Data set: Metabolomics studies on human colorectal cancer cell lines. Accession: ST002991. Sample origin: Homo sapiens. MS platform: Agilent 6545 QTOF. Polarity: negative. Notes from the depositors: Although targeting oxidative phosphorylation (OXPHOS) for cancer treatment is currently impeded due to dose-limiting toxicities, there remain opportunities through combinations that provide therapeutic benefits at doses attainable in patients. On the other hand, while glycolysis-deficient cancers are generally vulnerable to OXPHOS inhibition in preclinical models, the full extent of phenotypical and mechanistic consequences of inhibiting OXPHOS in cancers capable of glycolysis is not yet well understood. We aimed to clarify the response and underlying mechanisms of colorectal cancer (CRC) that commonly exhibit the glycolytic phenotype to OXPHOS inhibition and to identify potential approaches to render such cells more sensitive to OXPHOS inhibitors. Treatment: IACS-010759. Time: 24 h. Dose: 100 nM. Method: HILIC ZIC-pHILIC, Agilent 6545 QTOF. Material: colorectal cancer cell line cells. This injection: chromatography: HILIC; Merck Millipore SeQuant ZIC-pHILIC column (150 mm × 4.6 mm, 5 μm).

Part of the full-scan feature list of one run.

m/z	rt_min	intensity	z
474.310	3.60	5.3e3	-
251.164	3.60	4.0e3	-
255.123	3.60	3.9e3	-
220.164	3.60	3.7e3	-
315.214	3.60	2.5e3	-
741.524	3.60	2.4e3	-
307.188	3.60	2.3e3	-
271.226	3.61	3.6e3	-
387.237	3.61	3.1e3	-
241.178	3.61	2.9e3	-
809.510	3.61	2.5e3	-
387.264	3.61	2.5e3	-
356.239	3.61	2.4e3	-
850.588	3.61	2.3e3	-
351.207	3.61	2.2e3	-
327.144	3.61	2.2e3	-
319.215	3.61	2.2e3	-
469.363	3.61	2.1e3	-
335.185	3.62	4.6e3	-
291.159	3.62	3.5e3	-
337.224	3.62	3.3e3	-
287.105	3.62	2.8e3	-
367.175	3.62	2.7e3	-
433.137	3.62	2.6e3	-
355.210	3.62	2.3e3	-
301.163	3.62	2.3e3	-
220.146	3.64	8.0e3	-
221.172	3.64	6.9e3	-
235.188	3.64	5.5e3	-
244.137	3.64	5.4e3	-
351.180	3.64	4.5e3	-
418.098	3.64	4.4e3	-
321.169	3.64	3.8e3	-
223.188	3.64	3.2e3	-
674.480	3.64	2.6e3	-
357.226	3.64	2.1e3	-
333.168	3.64	2.1e3	-
236.105	3.65	9.4e3	-
241.144	3.65	6.4e3	-
337.201	3.65	6.4e3	-
